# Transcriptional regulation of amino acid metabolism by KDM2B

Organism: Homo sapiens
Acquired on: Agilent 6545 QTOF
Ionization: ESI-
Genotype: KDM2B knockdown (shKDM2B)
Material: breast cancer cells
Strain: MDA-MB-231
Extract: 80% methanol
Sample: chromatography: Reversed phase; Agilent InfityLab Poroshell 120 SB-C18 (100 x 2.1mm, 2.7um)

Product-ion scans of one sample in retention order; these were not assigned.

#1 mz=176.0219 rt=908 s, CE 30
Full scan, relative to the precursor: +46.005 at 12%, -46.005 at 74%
mass/charge | abundance
----- | -----
92.995 | 0.204
113.001 | 0.205
118.965 | 0.141
130.015 | 0.115
131.014 | 0.143
146.011 | 0.051
146.961 | 1.000
147.963 | 0.058
154.992 | 0.064
160.976 | 0.099
176.023 | 0.149

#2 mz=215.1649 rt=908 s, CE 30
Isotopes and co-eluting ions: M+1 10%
mass/charge | abundance
----- | -----
59.013 | 1.000
86.008 | 0.041
194.986 | 0.047
215.164 | 0.256

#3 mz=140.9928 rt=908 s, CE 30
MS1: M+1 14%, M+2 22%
mass/charge | abundance
----- | -----
72.947 | 0.813
78.867 | 0.793
90.660 | 0.727
112.854 | 1.000

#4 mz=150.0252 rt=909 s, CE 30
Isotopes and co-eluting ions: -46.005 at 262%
mass/charge | abundance
----- | -----
51.047 | 0.062
69.939 | 0.354
104.020 | 0.536
105.016 | 1.000
130.016 | 0.466
131.012 | 0.688
141.093 | 0.059
150.023 | 0.078

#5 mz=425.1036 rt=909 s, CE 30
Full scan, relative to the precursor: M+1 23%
mass/charge | abundance
----- | -----
381.111 | 1.000
382.115 | 0.111
425.100 | 0.410

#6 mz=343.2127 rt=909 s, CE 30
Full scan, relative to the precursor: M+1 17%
mass/charge | abundance
----- | -----
81.033 | 0.044
83.049 | 1.000
101.059 | 0.084
127.038 | 0.136
145.050 | 0.482
199.006 | 0.132
215.165 | 0.820
216.168 | 0.060
281.212 | 0.068
283.190 | 0.048
302.989 | 0.081
322.992 | 0.049
325.205 | 0.081
343.214 | 0.667

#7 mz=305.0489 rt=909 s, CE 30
mass/charge | abundance
----- | -----
130.016 | 0.161
131.012 | 0.105
145.028 | 0.064
173.027 | 0.386
174.024 | 1.000
175.019 | 0.415
243.031 | 0.078
244.026 | 0.090
261.043 | 0.117
262.038 | 0.147
264.991 | 0.085
286.041 | 0.110
287.039 | 0.514
288.034 | 0.388

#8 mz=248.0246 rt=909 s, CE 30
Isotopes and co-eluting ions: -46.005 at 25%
mass/charge | abundance
----- | -----
103.001 | 0.135
131.012 | 0.110
173.027 | 0.207
174.024 | 0.889
175.019 | 0.589
201.021 | 0.223
202.019 | 1.000
203.014 | 0.686
217.035 | 0.156
218.031 | 0.575
219.026 | 0.422
220.029 | 0.192
221.027 | 0.145
228.990 | 0.106

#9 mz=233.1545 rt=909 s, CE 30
mass/charge | abundance
----- | -----
87.005 | 0.063
89.004 | 0.011
101.021 | 0.037
102.004 | 0.089
103.000 | 0.084
130.017 | 0.010
158.011 | 0.015
166.992 | 0.010
187.043 | 0.026
188.040 | 0.054
192.990 | 0.016
212.999 | 0.014
216.039 | 0.013
233.155 | 1.000

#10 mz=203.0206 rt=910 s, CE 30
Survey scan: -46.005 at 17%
mass/charge | abundance
----- | -----
129.020 | 0.076
130.017 | 0.198
157.015 | 0.333
158.011 | 1.000

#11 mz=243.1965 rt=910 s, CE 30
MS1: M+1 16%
mass/charge | abundance
----- | -----
128.995 | 0.009
146.961 | 0.028
174.956 | 0.042
181.159 | 0.020
182.988 | 0.020
190.185 | 0.010
194.986 | 0.011
202.993 | 0.015
223.000 | 0.023
225.151 | 0.069
226.154 | 0.024
243.196 | 1.000

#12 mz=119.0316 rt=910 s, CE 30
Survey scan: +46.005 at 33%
mass/charge | abundance
----- | -----
72.943 | 0.854
88.860 | 0.956
96.981 | 0.902
98.955 | 1.000

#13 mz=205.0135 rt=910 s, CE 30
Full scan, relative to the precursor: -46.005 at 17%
mass/charge | abundance
----- | -----
130.017 | 0.107
131.012 | 0.239
158.011 | 0.363
159.008 | 1.000

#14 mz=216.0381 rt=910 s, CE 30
mass/charge | abundance
----- | -----
59.013 | 0.199
85.012 | 0.038
86.009 | 0.124
87.005 | 0.042
131.917 | 0.012
133.009 | 0.017
143.035 | 0.051
152.996 | 0.012
171.031 | 0.118
194.986 | 0.013
197.003 | 0.026
198.027 | 0.030
199.023 | 0.057
216.039 | 1.000

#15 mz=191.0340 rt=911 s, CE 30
mass/charge | abundance
----- | -----
58.993 | 0.234
87.924 | 0.062
102.947 | 1.000
103.919 | 0.043
105.016 | 0.044
111.007 | 0.046
130.017 | 0.103
146.937 | 0.344
170.986 | 0.066

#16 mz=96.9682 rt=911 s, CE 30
mass/charge | abundance
----- | -----
69.872 | 0.088
78.957 | 1.000
79.956 | 0.046

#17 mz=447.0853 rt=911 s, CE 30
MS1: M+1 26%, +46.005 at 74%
mass/charge | abundance
----- | -----
381.108 | 0.126
421.104 | 1.000
422.106 | 0.099
435.124 | 0.103
447.082 | 0.689

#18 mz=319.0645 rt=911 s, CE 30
mass/charge | abundance
----- | -----
130.015 | 0.368
173.027 | 0.370
174.024 | 1.000
175.019 | 0.507
188.040 | 0.765
189.036 | 0.309
194.986 | 0.268
214.994 | 0.349
278.983 | 0.519
287.040 | 0.307
288.034 | 0.395
298.992 | 0.426
301.052 | 0.534
302.050 | 0.590

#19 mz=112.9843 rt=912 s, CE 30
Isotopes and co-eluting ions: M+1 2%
mass/charge | abundance
----- | -----
68.994 | 1.000
112.985 | 0.070

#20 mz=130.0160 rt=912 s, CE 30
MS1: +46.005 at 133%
mass/charge | abundance
----- | -----
56.871 | 0.126
58.244 | 0.112
68.723 | 0.117
69.762 | 1.000
76.472 | 0.118
76.961 | 0.138
103.345 | 0.123

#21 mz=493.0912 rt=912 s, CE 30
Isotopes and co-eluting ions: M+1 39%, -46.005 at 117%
mass/charge | abundance
----- | -----
161.970 | 0.060
233.896 | 0.051
381.111 | 0.074
392.983 | 0.074
412.986 | 0.084
418.900 | 0.051
421.104 | 0.500
425.099 | 0.090
432.989 | 0.160
447.082 | 1.000
448.088 | 0.111
452.986 | 0.144
465.084 | 0.193
472.994 | 0.085

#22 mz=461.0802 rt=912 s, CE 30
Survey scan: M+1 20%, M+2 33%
mass/charge | abundance
----- | -----
354.979 | 0.051
360.999 | 0.045
381.111 | 0.678
382.115 | 0.049
396.097 | 0.042
400.987 | 0.086
420.989 | 0.077
425.108 | 1.000
426.107 | 0.104
440.985 | 0.153

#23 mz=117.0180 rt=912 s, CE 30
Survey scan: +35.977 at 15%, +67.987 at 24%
mass/charge | abundance
----- | -----
65.649 | 0.260
73.028 | 1.000
99.924 | 0.339

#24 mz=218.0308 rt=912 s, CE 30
mass/charge | abundance
----- | -----
86.008 | 0.027
87.005 | 0.065
130.017 | 0.006
143.036 | 0.005
144.031 | 0.027
145.028 | 0.035
171.030 | 0.007
172.027 | 0.090
173.022 | 0.092
198.998 | 0.005
200.020 | 0.021
201.016 | 0.014
218.031 | 1.000

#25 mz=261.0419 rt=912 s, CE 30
mass/charge | abundance
----- | -----
129.020 | 0.260
130.017 | 1.000
131.012 | 0.625
217.036 | 0.173
218.031 | 0.252
243.030 | 0.097
244.029 | 0.090
261.043 | 0.097

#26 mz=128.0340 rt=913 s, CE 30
mass/charge | abundance
----- | -----
80.154 | 0.354
86.959 | 0.393
96.520 | 0.389
110.200 | 0.385
111.892 | 0.423
128.034 | 1.000

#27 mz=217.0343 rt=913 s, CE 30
mass/charge | abundance
----- | -----
70.980 | 0.012
86.008 | 0.070
87.005 | 0.065
130.017 | 0.011
131.012 | 0.007
143.035 | 0.022
144.031 | 0.034
152.996 | 0.007
171.031 | 0.044
172.027 | 0.146
199.025 | 0.020
200.019 | 0.027
217.033 | 1.000

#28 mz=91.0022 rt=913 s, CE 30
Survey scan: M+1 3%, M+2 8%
mass/charge | abundance
----- | -----
50.248 | 0.377
60.939 | 0.424
71.671 | 1.000

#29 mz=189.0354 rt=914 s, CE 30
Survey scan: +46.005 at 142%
mass/charge | abundance
----- | -----
57.997 | 0.424
58.993 | 1.000
100.952 | 0.314
101.951 | 0.353
104.020 | 0.107
130.017 | 0.098
144.031 | 0.107
144.942 | 0.170
145.941 | 0.130
169.007 | 0.174

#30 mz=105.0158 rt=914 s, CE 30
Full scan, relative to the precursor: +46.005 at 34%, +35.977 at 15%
mass/charge | abundance
----- | -----
62.762 | 0.363
70.627 | 1.000
91.634 | 0.350

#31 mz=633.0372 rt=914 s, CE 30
mass/charge | abundance
----- | -----
408.987 | 0.589
428.991 | 0.766
448.998 | 1.000
469.009 | 0.568
489.021 | 0.374
508.977 | 0.337
512.998 | 0.404
528.990 | 0.370
533.005 | 0.741
552.996 | 0.496
572.999 | 0.401
593.010 | 0.427

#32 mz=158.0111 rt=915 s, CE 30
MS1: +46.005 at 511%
mass/charge | abundance
----- | -----
87.005 | 0.041
102.987 | 0.053
114.987 | 0.096
129.020 | 0.112
130.017 | 1.000
131.012 | 0.979
158.011 | 0.234

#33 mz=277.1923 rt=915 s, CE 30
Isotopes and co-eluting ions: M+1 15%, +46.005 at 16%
mass/charge | abundance
----- | -----
131.012 | 0.274
145.028 | 0.129
233.043 | 0.072
234.188 | 1.000
235.190 | 0.095

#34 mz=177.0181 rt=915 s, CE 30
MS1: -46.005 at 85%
mass/charge | abundance
----- | -----
66.910 | 0.087
73.961 | 0.083
92.995 | 1.000
102.004 | 0.090
113.001 | 0.831
130.017 | 0.136
131.014 | 0.647
132.012 | 0.792
145.028 | 0.150
156.991 | 0.105
177.017 | 0.525

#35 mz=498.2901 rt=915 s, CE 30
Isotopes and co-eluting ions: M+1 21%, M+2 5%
mass/charge | abundance
----- | -----
55.915 | 0.009
290.987 | 0.012
418.973 | 0.018
438.981 | 0.020
458.980 | 0.012
479.002 | 0.011
498.290 | 1.000

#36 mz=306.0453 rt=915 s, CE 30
mass/charge | abundance
----- | -----
130.017 | 0.148
131.012 | 0.220
173.027 | 0.126
174.024 | 0.938
175.019 | 1.000
218.031 | 0.060
244.026 | 0.140
245.023 | 0.074
262.039 | 0.199
263.035 | 0.103
266.987 | 0.084
287.039 | 0.243
288.034 | 0.657
289.033 | 0.245

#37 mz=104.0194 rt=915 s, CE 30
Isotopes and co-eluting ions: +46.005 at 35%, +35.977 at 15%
mass/charge | abundance
----- | -----
70.342 | 1.000
72.777 | 0.216
82.781 | 0.224
97.715 | 0.258

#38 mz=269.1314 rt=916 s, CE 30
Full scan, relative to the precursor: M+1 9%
mass/charge | abundance
----- | -----
62.963 | 1.000
164.996 | 0.064
228.991 | 0.103
248.996 | 0.082
269.132 | 0.939

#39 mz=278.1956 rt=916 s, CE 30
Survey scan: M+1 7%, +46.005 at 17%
mass/charge | abundance
----- | -----
234.188 | 1.000
235.190 | 0.311

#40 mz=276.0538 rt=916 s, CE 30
mass/charge | abundance
----- | -----
130.017 | 0.100
131.012 | 0.132
144.031 | 0.046
145.028 | 0.065
234.188 | 1.000

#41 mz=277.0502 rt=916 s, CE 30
mass/charge | abundance
----- | -----
131.012 | 0.058
234.188 | 1.000
235.190 | 0.076

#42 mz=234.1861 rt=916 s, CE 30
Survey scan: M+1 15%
mass/charge | abundance
----- | -----
89.004 | 0.006
102.004 | 0.016
103.000 | 0.040
188.039 | 0.014
189.036 | 0.013
217.036 | 0.011
234.188 | 1.000

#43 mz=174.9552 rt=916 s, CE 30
mass/charge | abundance
----- | -----
118.965 | 0.090
146.961 | 1.000
154.992 | 0.082
160.976 | 0.108
174.955 | 0.120

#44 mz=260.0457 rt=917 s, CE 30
mass/charge | abundance
----- | -----
128.023 | 0.055
129.020 | 0.583
130.017 | 1.000
131.012 | 0.258
216.039 | 0.095
217.036 | 0.248
218.031 | 0.104
242.035 | 0.064
243.031 | 0.112
260.046 | 0.071

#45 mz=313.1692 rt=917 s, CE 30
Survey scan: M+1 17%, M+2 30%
mass/charge | abundance
----- | -----
91.021 | 0.242
234.188 | 1.000
235.191 | 0.141
277.194 | 0.251
292.984 | 0.067

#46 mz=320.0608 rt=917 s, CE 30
mass/charge | abundance
----- | -----
130.015 | 0.340
131.012 | 0.463
174.024 | 0.852
175.019 | 1.000
188.039 | 0.595
189.036 | 0.762
214.994 | 0.189
276.055 | 0.188
278.984 | 0.167
287.040 | 0.223
288.034 | 0.414
301.052 | 0.355
302.051 | 0.979
303.049 | 0.390

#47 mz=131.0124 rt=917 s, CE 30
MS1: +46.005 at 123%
mass/charge | abundance
----- | -----
53.314 | 0.684
54.831 | 0.600
69.175 | 0.710
72.945 | 1.000
97.532 | 0.619
115.479 | 0.655
122.483 | 0.639
131.012 | 0.716

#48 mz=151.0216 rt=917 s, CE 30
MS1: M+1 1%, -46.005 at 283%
mass/charge | abundance
----- | -----
104.020 | 0.230
105.016 | 1.000
130.015 | 0.185
131.012 | 0.808

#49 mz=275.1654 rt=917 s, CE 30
mass/charge | abundance
----- | -----
129.020 | 0.109
130.017 | 0.499
131.012 | 0.314
143.035 | 0.058
144.031 | 0.247
145.028 | 0.166
231.051 | 0.089
231.175 | 0.237
232.047 | 0.136
243.030 | 0.024
254.985 | 0.021
257.044 | 0.033
258.046 | 0.031
275.165 | 1.000

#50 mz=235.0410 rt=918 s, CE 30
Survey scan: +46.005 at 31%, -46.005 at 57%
mass/charge | abundance
----- | -----
89.004 | 0.174
102.003 | 0.193
103.000 | 1.000
159.008 | 0.142
174.024 | 0.164
188.039 | 0.190
189.036 | 0.435
194.986 | 0.130
214.994 | 0.215
217.033 | 0.353
218.031 | 0.627
235.045 | 0.174

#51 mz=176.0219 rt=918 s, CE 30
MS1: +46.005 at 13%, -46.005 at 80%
mass/charge | abundance
----- | -----
92.995 | 0.241
113.001 | 0.195
118.965 | 0.159
130.015 | 0.147
131.012 | 0.132
144.031 | 0.052
146.011 | 0.068
146.959 | 1.000
147.965 | 0.096
154.992 | 0.072
160.976 | 0.088
176.020 | 0.224

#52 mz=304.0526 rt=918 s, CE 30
mass/charge | abundance
----- | -----
130.017 | 0.230
131.012 | 0.138
144.031 | 0.112
145.028 | 0.147
172.030 | 0.184
173.027 | 0.881
174.024 | 1.000
175.019 | 0.296
243.031 | 0.101
244.983 | 0.110
261.044 | 0.221
284.993 | 0.111
286.042 | 0.439
287.039 | 0.566

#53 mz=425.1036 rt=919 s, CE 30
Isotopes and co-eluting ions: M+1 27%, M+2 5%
mass/charge | abundance
----- | -----
381.110 | 1.000
382.114 | 0.128
425.107 | 0.414

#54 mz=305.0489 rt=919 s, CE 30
mass/charge | abundance
----- | -----
130.015 | 0.180
131.012 | 0.170
173.027 | 0.361
174.024 | 1.000
175.019 | 0.449
243.031 | 0.084
244.026 | 0.113
244.983 | 0.082
261.043 | 0.112
262.038 | 0.144
264.988 | 0.076
286.040 | 0.111
287.040 | 0.454
288.034 | 0.423

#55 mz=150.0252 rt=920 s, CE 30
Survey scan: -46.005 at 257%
mass/charge | abundance
----- | -----
104.020 | 0.666
105.016 | 1.000
124.876 | 0.086
130.017 | 0.729
131.012 | 0.978

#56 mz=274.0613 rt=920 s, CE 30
mass/charge | abundance
----- | -----
96.958 | 0.081
129.020 | 0.592
130.017 | 1.000
131.012 | 0.300
143.035 | 0.265
144.031 | 0.502
145.028 | 0.145
230.052 | 0.112
231.051 | 0.272
231.175 | 0.420
232.048 | 0.136
254.986 | 0.052
256.052 | 0.062
257.046 | 0.093

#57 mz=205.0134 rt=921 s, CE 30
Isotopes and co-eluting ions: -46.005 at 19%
mass/charge | abundance
----- | -----
130.017 | 0.108
131.012 | 0.231
158.011 | 0.355
159.008 | 1.000

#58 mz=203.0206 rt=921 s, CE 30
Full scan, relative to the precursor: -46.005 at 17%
mass/charge | abundance
----- | -----
129.020 | 0.082
130.017 | 0.196
157.015 | 0.357
158.011 | 1.000

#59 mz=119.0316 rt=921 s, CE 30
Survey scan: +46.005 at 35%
mass/charge | abundance
----- | -----
61.740 | 0.917
75.304 | 0.860
82.666 | 0.875
89.896 | 1.000

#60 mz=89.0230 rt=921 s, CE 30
mass/charge | abundance
----- | -----
71.281 | 0.098
76.581 | 0.105
79.437 | 0.090
84.036 | 0.105
89.023 | 1.000
